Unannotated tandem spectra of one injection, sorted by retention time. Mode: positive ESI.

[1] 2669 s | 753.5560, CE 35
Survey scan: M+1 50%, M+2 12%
|M/Z|Relative intensity|
|-----|-----|
|735.2753|999|
|739.4266|629|
|461.1138|517|
|722.7792|461|
|738.4838|414|
|707.5573|377|
|501.2689|362|
|649.3506|316|
|670.6699|312|
|737.7053|311|
|387.3745|305|
|717.4199|302|
|716.5486|291|
|372.7716|286|
|527.5218|278|
|477.5132|271|
|536.1487|247|
|609.3292|243|
|723.4347|229|
|679.0693|228|
|724.0714|213|
|433.3505|200|

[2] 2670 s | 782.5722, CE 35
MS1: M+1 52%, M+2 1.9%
|M/Z|Relative intensity|
|-----|-----|
|520.4731|999|
|502.5302|781|
|751.3836|210|
|642.0213|200|
|501.9255|149|
|668.4180|128|
|599.6427|113|
|518.1797|86|
|312.9469|59|

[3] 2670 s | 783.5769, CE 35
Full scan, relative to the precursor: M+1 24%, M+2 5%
|M/Z|Relative intensity|
|-----|-----|
|520.2826|999|
|502.2829|798|
|503.3608|279|
|599.6259|143|
|746.6204|106|
|600.4039|103|
|765.5073|82|
|671.4956|81|
|572.4844|80|
|447.4371|74|
|521.3303|69|
|708.4636|69|
|269.2548|59|
|621.5806|44|

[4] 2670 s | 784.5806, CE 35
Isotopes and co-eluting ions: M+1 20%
|M/Z|Relative intensity|
|-----|-----|
|503.1912|999|
|630.3153|537|
|504.2429|511|
|738.0042|394|
|766.4764|372|
|608.7463|349|
|643.4022|313|
|601.6627|288|
|622.7289|272|
|477.8458|203|
|465.8947|181|
|724.0009|156|
|521.6506|148|
|319.2652|144|
|318.0936|120|
|502.2124|113|
|768.3896|108|
|562.2576|91|
|522.4632|90|
|443.9911|79|
|600.6490|68|
|297.2943|61|

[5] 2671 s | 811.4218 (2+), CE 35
|M/Z|Relative intensity|
|-----|-----|
|736.5703|999|
|680.0939|463|
|737.5267|191|
|788.1085|169|
|1164.6143|134|
|666.0781|127|
|722.6237|123|
|681.0238|88|
|801.7237|83|
|1065.4346|79|
|1165.5520|78|
|1221.5813|72|
|793.6028|60|
|789.1830|50|
|727.7617|49|
|1222.5585|41|

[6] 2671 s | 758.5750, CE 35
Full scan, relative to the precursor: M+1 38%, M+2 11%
|M/Z|Relative intensity|
|-----|-----|
|496.4435|999|
|478.2596|734|
|547.9735|665|
|501.9172|598|
|708.1730|365|
|502.6631|334|
|424.9402|285|
|617.6742|184|
|743.7191|180|
|622.4787|157|
|593.4872|144|
|560.4297|136|
|732.8143|136|
|442.8569|129|
|543.1730|96|
|510.2191|93|
|729.6390|92|
|498.1106|86|
|411.3219|84|
|572.2107|79|
|575.5198|73|
|674.4327|70|

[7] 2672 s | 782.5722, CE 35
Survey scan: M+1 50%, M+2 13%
|M/Z|Relative intensity|
|-----|-----|
|502.2894|999|
|520.4943|315|
|516.1726|149|
|446.2505|123|
|722.3967|103|
|599.1761|98|
|443.4404|87|
|253.2832|52|
|764.1795|44|

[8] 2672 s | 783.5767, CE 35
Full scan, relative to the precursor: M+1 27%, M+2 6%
|M/Z|Relative intensity|
|-----|-----|
|502.5479|999|
|520.2880|409|
|561.0668|183|
|444.3043|166|
|503.4573|160|
|454.4448|119|
|500.2294|73|
|736.9184|59|
|419.2861|46|
|521.2157|42|

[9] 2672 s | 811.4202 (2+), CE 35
|M/Z|Relative intensity|
|-----|-----|
|736.3035|999|
|736.9160|814|
|680.5146|544|
|679.7784|454|
|1164.5485|306|
|788.0855|294|
|737.5468|285|
|666.0687|226|
|722.5781|180|
|1165.5833|173|
|1065.4669|135|
|793.2125|115|
|801.6708|107|
|1221.5681|97|
|793.9144|96|
|1222.6006|93|
|788.9923|90|
|728.1432|84|
|1066.4939|75|
|994.4873|54|
|1166.5610|54|
|666.9524|48|

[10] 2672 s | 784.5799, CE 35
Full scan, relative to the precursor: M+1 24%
|M/Z|Relative intensity|
|-----|-----|
|503.2559|999|
|478.3235|783|
|504.3137|715|
|502.5287|526|
|643.7054|413|
|522.3887|391|
|520.1398|367|
|432.4976|347|
|601.4298|250|
|765.1960|236|
|521.4276|198|
|739.9193|173|
|692.1542|123|
|387.2901|122|
|671.4828|119|
|709.1245|99|
|448.1227|88|
|349.1430|85|
|557.2619|77|
|477.3597|77|
|405.0114|70|
|573.1634|59|

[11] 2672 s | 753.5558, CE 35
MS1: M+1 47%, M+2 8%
|M/Z|Relative intensity|
|-----|-----|
|739.2964|999|
|723.2841|716|
|735.3629|604|
|477.4077|351|
|675.6026|348|
|483.8592|344|
|501.0969|337|
|313.2208|282|
|703.8845|275|
|686.3540|274|
|427.0743|264|
|517.2877|260|
|650.4592|247|
|737.0721|246|
|672.8310|244|
|599.4219|238|
|561.2460|210|
|724.2653|205|
|584.0391|203|
|443.7905|200|
|293.6919|199|
|546.3644|197|

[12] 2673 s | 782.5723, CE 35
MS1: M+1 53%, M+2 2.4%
|M/Z|Relative intensity|
|-----|-----|
|502.2884|999|
|520.0815|315|
|554.1059|271|
|520.6843|62|
|763.6116|55|
|599.6893|47|

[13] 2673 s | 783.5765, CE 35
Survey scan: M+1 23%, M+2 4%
|M/Z|Relative intensity|
|-----|-----|
|502.4008|999|
|520.3679|745|
|521.3843|192|
|503.4724|148|
|599.3248|72|
|764.3082|60|
|570.9929|60|
|445.3790|52|
|621.4332|45|
|633.5105|44|

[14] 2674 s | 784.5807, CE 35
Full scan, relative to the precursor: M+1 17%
|M/Z|Relative intensity|
|-----|-----|
|521.3578|999|
|522.2903|832|
|503.4456|821|
|667.2344|347|
|601.6210|339|
|643.4948|330|
|766.2358|262|
|563.4152|229|
|502.7383|209|
|532.4923|208|
|343.9617|197|
|645.0721|183|
|646.2250|174|
|386.9562|145|
|739.1298|124|
|450.3664|95|
|598.8841|87|
|748.4907|65|
|477.1909|63|
|278.7379|48|
|504.4567|44|
|520.4915|43|

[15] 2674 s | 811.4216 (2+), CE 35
|M/Z|Relative intensity|
|-----|-----|
|737.0706|999|
|736.3163|898|
|680.5018|497|
|679.8059|473|
|788.1033|278|
|1164.5316|223|
|666.1569|194|
|1165.5801|172|
|722.6258|155|
|793.5358|125|
|1065.5459|98|
|1221.5685|87|
|801.6855|87|
|1066.4822|71|
|789.0590|71|
|1166.6282|69|
|728.0904|68|
|994.5189|65|
|1222.6106|57|
|792.8951|46|
|456.2032|41|

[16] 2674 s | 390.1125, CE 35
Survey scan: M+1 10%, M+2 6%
|M/Z|Relative intensity|
|-----|-----|
|308.0409|999|
|372.4503|761|
|137.1566|647|
|164.1676|413|
|371.3158|392|
|346.9758|370|
|165.1823|282|
|375.0341|265|
|348.9849|239|
|250.9834|151|
|215.0289|150|
|328.3367|145|
|178.0452|144|
|308.7665|134|
|348.0699|128|
|319.3867|107|
|241.2196|103|
|322.1064|95|
|361.0881|93|
|211.2247|91|
|135.1674|91|
|363.1018|86|

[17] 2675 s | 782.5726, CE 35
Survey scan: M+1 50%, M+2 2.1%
|M/Z|Relative intensity|
|-----|-----|
|502.3945|999|
|520.1675|854|
|745.5872|210|
|443.4434|175|
|736.2260|147|
|599.1537|122|
|673.7104|116|
|226.0578|84|
|641.4957|81|
|578.7619|72|
|441.8864|46|

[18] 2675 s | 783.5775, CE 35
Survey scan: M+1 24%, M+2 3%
|M/Z|Relative intensity|
|-----|-----|
|502.3913|999|
|520.3478|505|
|503.4058|303|
|521.3915|175|
|599.7167|79|
|671.6668|66|
|711.4894|58|
|529.2288|51|
|446.1227|49|
|487.1770|45|

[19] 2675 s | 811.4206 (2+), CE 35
|M/Z|Relative intensity|
|-----|-----|
|736.5771|999|
|680.0663|511|
|737.5286|205|
|788.1805|194|
|1164.5798|181|
|722.6159|120|
|666.1824|110|
|1165.6036|102|
|680.9521|85|
|801.6934|62|
|1065.4424|60|
|1221.5847|59|
|793.2318|57|
|727.6291|48|
|1066.4824|46|

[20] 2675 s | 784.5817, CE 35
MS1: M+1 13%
|M/Z|Relative intensity|
|-----|-----|
|520.2746|999|
|553.7574|752|
|503.5065|731|
|521.3833|523|
|504.4581|393|
|643.5961|356|
|676.4373|324|
|756.3978|320|
|654.1543|309|
|522.5292|301|
|426.8369|259|
|555.4518|255|
|625.1573|249|
|599.4544|215|
|608.3417|213|
|370.2292|212|
|477.4347|183|
|245.2985|151|
|748.3761|144|
|753.6649|138|
|618.2159|129|
|767.2691|123|

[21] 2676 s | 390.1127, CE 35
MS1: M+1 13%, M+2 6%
|M/Z|Relative intensity|
|-----|-----|
|308.0293|999|
|165.0861|388|
|321.9141|306|
|137.0787|276|
|344.7032|207|
|348.1320|197|
|283.1186|183|
|372.0643|176|
|283.7559|172|
|180.1776|161|
|317.1641|159|
|371.3545|155|
|164.0799|145|
|347.2541|140|
|343.2633|138|
|266.0861|131|
|267.1788|127|
|287.3519|118|
|361.2668|108|
|375.0040|85|
|375.9807|83|
|355.1509|83|

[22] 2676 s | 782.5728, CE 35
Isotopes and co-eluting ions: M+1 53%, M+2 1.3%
|M/Z|Relative intensity|
|-----|-----|
|502.4086|999|
|520.2694|467|
|571.6995|173|
|599.4763|133|
|560.0045|96|
|503.5481|73|
|736.1782|67|
|443.2014|54|

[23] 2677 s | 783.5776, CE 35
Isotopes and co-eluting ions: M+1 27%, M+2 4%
|M/Z|Relative intensity|
|-----|-----|
|520.3271|999|
|502.3424|917|
|503.3729|634|
|553.2906|157|
|599.4017|124|
|521.5197|101|
|685.4728|100|
|600.4552|93|
|667.1945|76|
|406.0490|67|
|504.4572|55|

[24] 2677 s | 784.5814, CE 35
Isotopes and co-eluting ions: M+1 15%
|M/Z|Relative intensity|
|-----|-----|
|766.6007|999|
|643.3724|908|
|600.3581|740|
|503.2598|647|
|522.6329|626|
|413.1144|625|
|612.4435|617|
|504.4935|528|
|519.8755|457|
|521.5173|402|
|619.3513|389|
|471.0817|323|
|708.2103|292|
|576.4720|285|
|681.7023|206|
|738.2716|205|
|529.3060|197|
|616.1599|145|
|487.0333|126|

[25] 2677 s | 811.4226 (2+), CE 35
|M/Z|Relative intensity|
|-----|-----|
|736.3708|999|
|737.0569|867|
|680.5225|469|
|679.8097|413|
|1164.5652|264|
|722.6213|223|
|666.0771|207|
|788.6175|191|
|1165.5859|173|
|787.8494|167|
|1065.4440|134|
|793.1194|120|
|1221.6144|113|
|801.6723|92|
|1222.5720|66|
|994.4624|64|
|728.1469|60|
|1066.4624|52|
|737.9781|52|
|794.0886|49|
|308.2216|46|
|1166.5640|46|

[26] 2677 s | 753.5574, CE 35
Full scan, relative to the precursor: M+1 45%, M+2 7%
|M/Z|Relative intensity|
|-----|-----|
|735.4191|999|
|723.0675|662|
|554.3596|397|
|559.5142|381|
|724.2435|346|
|734.7623|317|
|736.2421|310|
|717.8835|288|
|479.3127|281|
|333.2839|268|
|695.1517|252|
|675.5138|250|
|527.0837|233|
|500.8144|217|
|739.1364|190|
|605.3733|187|
|707.9855|186|
|497.1131|179|
|591.4387|179|
|434.6600|176|
|461.1719|169|
|467.3854|163|

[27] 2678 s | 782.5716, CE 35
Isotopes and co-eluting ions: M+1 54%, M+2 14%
|M/Z|Relative intensity|
|-----|-----|
|502.2763|999|
|554.3151|650|
|520.4553|493|
|735.9892|283|
|521.2457|253|
|637.9256|233|
|552.8043|178|
|443.3046|75|

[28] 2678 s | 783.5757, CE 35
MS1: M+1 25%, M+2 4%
|M/Z|Relative intensity|
|-----|-----|
|502.4620|999|
|520.3406|995|
|521.3339|380|
|503.4968|296|
|766.4468|173|
|641.6257|139|
|600.5043|119|
|642.3823|100|
|446.8348|69|
|456.9964|65|
|598.4722|46|
|397.2373|43|

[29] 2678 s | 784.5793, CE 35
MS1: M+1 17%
|M/Z|Relative intensity|
|-----|-----|
|502.4130|999|
|522.4283|519|
|643.6293|426|
|477.9759|393|
|521.4677|298|
|504.5104|293|
|766.3566|277|
|503.3104|270|
|704.9366|227|
|660.4453|208|
|420.2526|196|
|444.0581|173|
|729.4765|156|
|600.2041|148|
|748.5601|146|
|765.7031|134|
|738.0487|105|
|652.0341|96|
|387.3130|86|
|573.4160|86|
|519.9973|81|
|727.3990|62|

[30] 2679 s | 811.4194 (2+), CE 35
|M/Z|Relative intensity|
|-----|-----|
|736.5891|999|
|679.8774|283|
|680.6208|270|
|737.5223|217|
|1164.5299|166|
|666.0357|134|
|787.8111|108|
|788.5936|103|
|1165.5854|97|
|793.5422|80|
|1065.4978|77|
|801.7098|75|
|1221.6023|68|
|723.0813|65|
|722.3023|59|
|727.7291|50|
|1222.5616|45|

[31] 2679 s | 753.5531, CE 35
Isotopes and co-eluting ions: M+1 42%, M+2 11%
|M/Z|Relative intensity|
|-----|-----|
|735.1728|999|
|722.7835|914|
|666.8010|655|
|717.1991|520|
|736.1013|514|
|471.8055|474|
|484.9918|462|
|502.3425|449|
|477.1740|433|
|737.7250|362|
|718.7186|356|
|675.2075|348|
|405.4684|344|
|699.2957|315|
|649.5595|301|
|689.9244|293|
|327.3835|276|
|599.6342|259|
|440.4944|245|
|738.7374|240|
|629.5150|233|
|504.4660|224|

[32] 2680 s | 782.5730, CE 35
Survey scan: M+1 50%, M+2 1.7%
|M/Z|Relative intensity|
|-----|-----|
|502.4857|999|
|520.1063|481|
|723.5571|146|
|599.3950|132|
|764.1545|118|
|442.9806|112|
|763.3864|73|
|387.2139|44|

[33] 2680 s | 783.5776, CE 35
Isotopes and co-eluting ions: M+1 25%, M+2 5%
|M/Z|Relative intensity|
|-----|-----|
|502.3073|999|
|503.4107|406|
|520.0999|401|
|764.7323|236|
|599.6779|138|
|521.5680|89|
|700.1464|86|

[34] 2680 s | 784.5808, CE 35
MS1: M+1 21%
|M/Z|Relative intensity|
|-----|-----|
|521.5887|999|
|503.3821|639|
|504.1061|496|
|443.2218|300|
|524.2410|265|
|407.2068|205|
|757.5259|200|
|668.4484|194|
|484.9034|190|
|528.1302|172|
|624.7557|165|
|749.4454|158|
|502.3306|156|
|766.5799|155|
|601.4193|143|
|643.2753|131|
|248.9566|123|
|487.0421|101|
|767.2650|87|
|500.3524|87|
|575.2817|86|
|317.1888|69|

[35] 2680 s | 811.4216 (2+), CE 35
|M/Z|Relative intensity|
|-----|-----|
|736.5811|999|
|680.0937|443|
|737.5875|167|
|1164.4999|162|
|666.1111|145|
|787.9554|130|
|722.6498|111|
|1165.5795|89|
|793.6788|84|
|1065.4736|81|
|680.8965|69|
|788.6934|65|
|1221.4689|65|
|801.6823|52|
|727.5975|43|
|681.5076|41|
|1066.5366|41|

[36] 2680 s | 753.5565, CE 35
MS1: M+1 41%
|M/Z|Relative intensity|
|-----|-----|
|734.9399|999|
|736.2838|950|
|356.6776|899|
|744.0062|563|
|682.6338|487|
|723.1664|450|
|387.2188|391|
|589.9691|388|
|653.2159|378|
|678.1717|350|
|604.0149|311|
|689.4684|310|
|251.2707|291|
|609.3498|288|
|699.5302|286|
|499.1806|282|
|335.0558|269|
|676.8345|267|
|671.2567|256|
|369.3182|240|
|417.2407|232|
|570.4432|229|

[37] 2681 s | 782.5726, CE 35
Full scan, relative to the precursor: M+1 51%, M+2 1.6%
|M/Z|Relative intensity|
|-----|-----|
|502.3391|999|
|520.3735|876|
|764.3027|203|
|593.9281|115|
|641.0129|97|
|735.8853|95|
|481.3997|88|
|682.3969|87|

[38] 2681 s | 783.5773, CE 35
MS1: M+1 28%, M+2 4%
|M/Z|Relative intensity|
|-----|-----|
|502.3740|999|
|520.3607|376|
|503.3704|226|
|477.3553|160|
|661.5974|126|
|692.3138|123|
|521.5079|119|
|444.4025|46|

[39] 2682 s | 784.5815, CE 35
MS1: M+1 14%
|M/Z|Relative intensity|
|-----|-----|
|503.4697|999|
|560.1293|747|
|521.3268|515|
|477.7533|439|
|522.3520|402|
|766.2961|378|
|600.3565|342|
|502.4778|337|
|601.2366|233|
|267.2756|220|
|643.4966|203|
|612.7348|201|
|741.2862|199|
|531.0546|195|
|671.3355|189|
|387.2598|162|
|544.2420|140|
|768.4758|138|
|675.0985|137|
|602.4188|120|
|489.1136|99|
|484.5765|93|

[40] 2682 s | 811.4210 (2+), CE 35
|M/Z|Relative intensity|
|-----|-----|
|736.5883|999|
|680.0722|531|
|788.1253|219|
|737.4848|204|
|1164.5448|171|
|722.6049|161|
|666.0975|131|
|1165.5975|114|
|680.9901|110|
|793.2027|76|
|1065.5250|67|
|794.0047|66|
|1221.5789|65|
|801.6946|63|
|1222.6089|52|
|994.5158|45|
|728.1118|45|
|1166.5540|40|

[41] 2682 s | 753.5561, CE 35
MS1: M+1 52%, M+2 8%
|M/Z|Relative intensity|
|-----|-----|
|735.0889|999|
|614.3882|639|
|485.0714|497|
|368.1311|481|
|708.3571|465|
|739.2027|433|
|724.1980|401|
|712.0878|385|
|736.5354|375|
|723.1770|349|
|472.9710|340|
|608.5815|336|
|353.2848|321|
|618.4808|318|
|657.6765|277|
|717.0639|272|
|502.3051|265|
|383.2026|259|
|531.2633|208|
|599.3823|202|
|579.2457|197|
|720.7109|196|

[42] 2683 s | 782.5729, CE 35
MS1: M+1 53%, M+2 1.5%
|M/Z|Relative intensity|
|-----|-----|
|502.2449|999|
|520.4351|463|
|599.4899|174|
|646.5486|169|
|764.0545|86|
|285.2714|67|
|415.0306|64|
|690.6237|45|

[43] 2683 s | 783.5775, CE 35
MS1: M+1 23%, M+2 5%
|M/Z|Relative intensity|
|-----|-----|
|502.4312|999|
|520.5329|328|
|539.1664|102|
|503.3782|96|
|521.3776|89|
|444.1262|64|
|586.6171|55|

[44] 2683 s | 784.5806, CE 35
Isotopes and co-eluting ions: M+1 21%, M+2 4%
|M/Z|Relative intensity|
|-----|-----|
|522.4427|999|
|503.2798|690|
|643.4417|458|
|479.6854|350|
|504.1981|340|
|738.2855|285|
|696.6636|278|
|521.1989|258|
|477.7557|227|
|520.4470|218|
|523.3474|183|
|331.1875|153|
|695.9141|149|
|584.4977|144|
|621.2719|135|
|413.2632|130|
|544.4118|106|
|748.2618|94|
|562.9802|71|
|525.2322|70|
|574.3851|52|

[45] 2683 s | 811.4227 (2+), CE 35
|M/Z|Relative intensity|
|-----|-----|
|736.5623|999|
|680.0576|505|
|737.5163|197|
|1164.5388|187|
|788.1199|171|
|680.9954|109|
|1165.5436|85|
|793.6938|76|
|665.8198|75|
|1065.4365|74|
|723.0978|72|
|722.3763|65|
|1221.6333|63|
|801.7042|62|
|789.0817|59|
|666.5370|57|
|1066.5093|47|
|1166.6208|43|
|994.4453|40|

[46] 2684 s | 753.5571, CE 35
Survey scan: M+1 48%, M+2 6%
|M/Z|Relative intensity|
|-----|-----|
|735.5787|999|
|502.4129|314|
|591.2328|306|
|723.9088|287|
|501.2128|263|
|699.5970|244|
|739.2745|217|
|565.3351|216|
|736.7714|197|
|669.5693|193|
|605.2737|187|
|632.3997|161|
|717.4466|156|
|461.1611|152|
|703.3450|148|
|675.6165|146|
|612.8924|144|
|723.1057|142|
|475.1543|138|
|711.8427|134|
|573.2539|130|
|227.1045|129|

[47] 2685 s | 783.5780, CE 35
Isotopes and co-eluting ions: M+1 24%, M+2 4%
|M/Z|Relative intensity|
|-----|-----|
|502.2992|999|
|520.3608|739|
|621.2128|170|
|503.4619|138|
|521.4191|129|
|708.8723|128|
|700.7947|91|
|766.3167|90|
|600.4694|89|
|708.1589|71|
|764.1169|64|
|599.5806|46|
|463.3936|46|

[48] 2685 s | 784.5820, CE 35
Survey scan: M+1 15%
|M/Z|Relative intensity|
|-----|-----|
|521.5816|999|
|477.7977|409|
|502.2261|363|
|522.5684|178|
|643.6387|172|
|423.9771|156|
|748.7025|126|
|575.6410|124|
|520.1978|69|
|503.7514|66|
|470.4037|47|
|600.1540|47|
|503.0550|46|

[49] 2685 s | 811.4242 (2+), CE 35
|M/Z|Relative intensity|
|-----|-----|
|736.3062|999|
|736.9181|924|
|680.1055|891|
|1164.5768|326|
|788.1489|323|
|737.5685|306|
|681.0495|215|
|722.6021|182|
|1165.5693|174|
|801.7189|165|
|666.5359|138|
|793.2632|136|
|1065.5054|124|
|1221.5475|110|
|665.7664|91|
|1222.5361|85|
|788.9828|76|
|727.8078|59|
|1166.5752|59|
|994.4058|57|
|1066.4218|53|
|723.4210|48|

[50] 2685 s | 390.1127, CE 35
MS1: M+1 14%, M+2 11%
|M/Z|Relative intensity|
|-----|-----|
|307.9224|999|
|372.3875|361|
|380.8222|312|
|321.9941|309|
|347.1241|304|
|164.1567|275|
|267.0951|221|
|165.0943|193|
|374.4162|158|
|300.2708|137|
|319.3574|133|
|360.8772|125|
|371.2526|111|
|347.9899|110|
|349.1548|107|
|268.0932|98|
|283.7762|94|
|330.6911|92|
|346.3046|81|
|338.7386|77|
|283.0735|76|
|247.2257|57|

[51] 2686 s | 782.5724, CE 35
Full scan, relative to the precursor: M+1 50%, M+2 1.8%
|M/Z|Relative intensity|
|-----|-----|
|502.2862|999|
|764.4272|630|
|520.4604|469|
|446.3164|467|
|443.1416|410|
|736.1112|379|
|561.7205|357|
|570.6920|341|
|477.4187|210|
|599.4142|204|
|746.4713|162|

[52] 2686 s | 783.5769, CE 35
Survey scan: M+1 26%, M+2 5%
|M/Z|Relative intensity|
|-----|-----|
|502.2825|999|
|520.3521|446|
|503.3458|293|
|521.4605|204|
|737.1168|107|
|599.9619|100|
|620.9086|95|
|725.7730|71|
|477.4567|61|
|443.0940|57|

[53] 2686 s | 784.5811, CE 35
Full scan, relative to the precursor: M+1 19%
|M/Z|Relative intensity|
|-----|-----|
|503.5789|999|
|521.2964|449|
|643.4771|437|
|477.7868|435|
|504.3906|427|
|502.3953|219|
|688.3663|106|
|767.2634|100|
|626.4594|91|
|350.1519|89|
|440.0368|81|
|599.8904|64|
|520.4508|61|
|729.4050|58|
|673.1407|55|
|600.5670|49|
|601.4993|47|
|618.4130|44|

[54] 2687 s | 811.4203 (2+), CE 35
|M/Z|Relative intensity|
|-----|-----|
|736.6166|999|
|680.5236|284|
|679.8139|211|
|1164.5872|160|
|737.5154|144|
|788.6465|105|
|1165.6013|103|
|722.6657|90|
|787.8311|80|
|665.8840|75|
|666.5777|67|
|793.1051|61|
|1065.5099|60|
|1222.5396|50|
|1221.5599|49|
|801.9799|46|
|794.0687|46|
|723.5787|41|

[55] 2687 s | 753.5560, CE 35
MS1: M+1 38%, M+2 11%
|M/Z|Relative intensity|
|-----|-----|
|735.4695|999|
|723.1141|543|
|738.4658|378|
|502.3643|331|
|675.4423|318|
|477.2957|277|
|584.5407|264|
|739.3005|254|
|417.2437|173|
|536.0602|162|
|443.9797|152|
|699.3224|150|
|511.4218|123|
|313.1958|122|
|501.0778|119|
|736.1219|114|
|479.1397|108|
|328.2328|107|
|682.8055|106|
|410.9821|104|
|717.5414|102|
|429.9570|98|

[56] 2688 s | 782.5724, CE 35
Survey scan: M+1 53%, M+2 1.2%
|M/Z|Relative intensity|
|-----|-----|
|520.4271|999|
|502.3416|261|
|377.0530|102|
|366.2939|87|
|723.3996|42|

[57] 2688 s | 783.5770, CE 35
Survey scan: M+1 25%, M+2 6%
|M/Z|Relative intensity|
|-----|-----|
|502.4717|999|
|520.3205|564|
|503.4418|282|
|521.2519|200|
|599.5391|87|
|746.2845|85|
|477.9735|62|
|500.5146|59|
|543.2590|55|
|561.0382|47|

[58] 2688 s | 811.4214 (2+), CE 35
|M/Z|Relative intensity|
|-----|-----|
|737.0099|999|
|736.3465|915|
|680.0806|807|
|788.1644|323|
|1164.5297|262|
|722.5852|226|
|1165.5352|215|
|680.9871|181|
|666.5750|167|
|793.6295|130|
|1065.4553|122|
|665.7885|112|
|1221.6404|108|
|1066.4607|95|
|727.6813|93|
|801.7648|72|
|1222.6377|69|
|994.5579|67|
|1166.5759|60|
|308.3290|59|
|792.8170|54|
|737.9574|49|

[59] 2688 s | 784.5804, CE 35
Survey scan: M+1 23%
|M/Z|Relative intensity|
|-----|-----|
|503.2523|999|
|643.7144|757|
|502.2996|646|
|521.3980|580|
|767.9474|578|
|522.4023|534|
|520.3792|467|
|478.7889|409|
|504.1641|369|
|631.4063|365|
|478.0452|311|
|705.2316|262|
|738.1306|214|
|605.4643|197|
|766.3105|179|
|387.3618|166|
|625.2283|160|
|774.9109|138|
|561.1017|114|
|600.5424|105|
|444.3517|100|
|543.1776|100|

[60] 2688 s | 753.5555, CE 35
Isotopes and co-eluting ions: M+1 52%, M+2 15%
|M/Z|Relative intensity|
|-----|-----|
|723.0676|999|
|717.4510|830|
|735.2668|556|
|707.5496|442|
|502.3229|402|
|319.2159|386|
|709.9964|327|
|601.5159|280|
|739.2189|274|
|553.7007|265|
|737.1261|257|
|721.3962|253|
|723.9166|252|
|699.2988|232|
|340.3927|228|
|500.5558|222|
|501.4724|220|
|563.3198|216|
|469.2982|209|
|695.8909|201|
|479.5568|192|
|736.0833|191|

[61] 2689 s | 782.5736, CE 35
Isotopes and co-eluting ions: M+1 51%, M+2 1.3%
|M/Z|Relative intensity|
|-----|-----|
|520.3304|999|
|502.4678|799|
|501.8428|187|
|746.6624|139|
|622.4233|119|
|721.3885|98|
|250.8277|95|
|477.1938|73|
|444.3880|69|
|763.7650|63|
|351.0922|61|
|443.2233|45|

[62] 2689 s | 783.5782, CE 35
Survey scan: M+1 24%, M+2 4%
|M/Z|Relative intensity|
|-----|-----|
|502.3513|999|
|520.4008|526|
|521.3427|246|
|599.5222|213|
|503.4458|188|
|443.4008|108|
|315.1889|105|
|319.2393|67|
|266.2979|67|
|736.3135|67|
|608.6246|60|

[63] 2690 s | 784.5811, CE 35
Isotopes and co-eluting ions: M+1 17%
|M/Z|Relative intensity|
|-----|-----|
|521.2759|999|
|504.4462|971|
|643.5712|858|
|503.3277|556|
|522.6200|416|
|668.3454|356|
|726.5075|334|
|520.3284|288|
|768.6744|284|
|478.2511|272|
|618.1149|269|
|697.4080|266|
|362.2992|261|
|502.3640|245|
|767.3715|230|
|601.4885|219|
|280.9026|206|
|318.0598|196|
|600.4648|188|
|470.2413|181|
|644.5523|177|
|378.1628|162|

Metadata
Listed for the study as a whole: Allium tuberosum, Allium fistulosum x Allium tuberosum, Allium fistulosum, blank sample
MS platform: LTQ-FT (Thermo Fisher Scientific)
Run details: cultivar: Nakamidori; tissue: leaf; organism: Allium fistulosum x Allium tuberosum
Study: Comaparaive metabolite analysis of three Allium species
